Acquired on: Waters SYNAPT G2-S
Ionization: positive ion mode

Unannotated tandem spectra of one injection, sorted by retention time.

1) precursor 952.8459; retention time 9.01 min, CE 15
- ++++ (over 50%): 86.096	168.028	837.433	870.732	871.534	886.239	894.724	921.531	930.676	942.397	946.083	949.864
- +++ (15 to 50%): 84.081	129.103	717.428	824.995	886.521	924.270	928.569	933.440	944.030	950.600

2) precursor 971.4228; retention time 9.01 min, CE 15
- ++++ (over 50%): 249.260	880.464	948.564	957.136	966.087	969.787
- +++ (15 to 50%): 208.243	801.737	827.471	844.399	862.168	876.376	884.578	906.811	914.739	939.959	948.796	949.519	956.138	967.732	969.203	969.705

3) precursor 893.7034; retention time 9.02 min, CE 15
- ++++ (over 50%): 84.081	86.096	120.080	129.102	600.160	681.194	756.232	786.877	799.813	800.242	841.329	842.712	849.576	851.458	858.518	866.259	868.914	875.131	888.374	890.278	890.721	892.179

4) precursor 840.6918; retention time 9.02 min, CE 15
- ++++ (over 50%): 84.081	120.080	129.103	136.076	627.042	720.748	765.061	781.711	793.864	798.907	803.109	818.752	822.085	823.717	824.017	826.916	838.561
- +++ (15 to 50%): 86.097	719.062	792.465	826.083	835.091

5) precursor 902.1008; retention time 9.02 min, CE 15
- ++++ (over 50%): 120.081	778.256	887.951	890.151	893.630	895.358
- +++ (15 to 50%): 84.081	86.096	307.064	664.923	719.641	744.397	786.931	847.992	851.626	860.959	862.378	876.371	876.934	878.825	895.653	898.245

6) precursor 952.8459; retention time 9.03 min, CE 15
- ++++ (over 50%): 72.010	86.097	120.080	129.101	760.957	806.550	822.589	856.824	871.892	879.861	913.813	915.770	928.553	930.248	941.434	941.548	942.810	946.925	947.654	948.974	951.109	951.171

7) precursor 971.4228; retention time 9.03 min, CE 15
- ++++ (over 50%): 736.666	752.404	793.069	844.541	865.562	868.436	891.163	905.347	913.142	926.419	944.297	957.956	965.067	968.177	968.558
- +++ (15 to 50%): 815.105	841.477	872.736	903.643	926.592	932.543	935.509

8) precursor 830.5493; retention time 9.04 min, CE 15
- ++++ (over 50%): 52.993	76.952	84.043	117.843	511.369	809.246
- +++ (15 to 50%): 54.929	65.060	70.061	81.896	90.990	129.102	131.828	167.213	180.023	480.706	746.741	772.869	817.201	818.193	824.366	828.690

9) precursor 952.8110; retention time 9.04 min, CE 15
- ++++ (over 50%): 129.101	742.087	824.500	828.224	897.695	928.409	934.520	936.325	939.290	941.960
- +++ (15 to 50%): 810.173	852.725	876.279	883.001	921.596	924.182	927.511	932.126	933.070	940.691	941.786	946.565

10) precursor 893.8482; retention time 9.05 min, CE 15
- ++++ (over 50%): 84.081	129.102	803.981	847.284	865.888	875.477	890.596	892.342	893.842
- +++ (15 to 50%): 86.095	623.626	808.095	815.732	822.894	832.067	855.116	862.687	875.057	880.612	886.487	887.775	890.802

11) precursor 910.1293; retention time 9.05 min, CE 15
- ++++ (over 50%): 120.080	726.009	728.499	732.796	798.933	827.075	828.075	842.745	843.107	859.776	861.400	862.877	866.856	869.507	870.620	875.191	884.825	886.587	895.868	899.699	902.469	903.931

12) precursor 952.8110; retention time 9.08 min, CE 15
- ++++ (over 50%): 793.049	847.834	879.291	926.623	936.499	946.450	949.735	950.259
- +++ (15 to 50%): 763.942	814.091	841.490	856.499	857.196	896.126	903.644	916.788	932.879	935.380	936.902	941.607	948.459	951.056
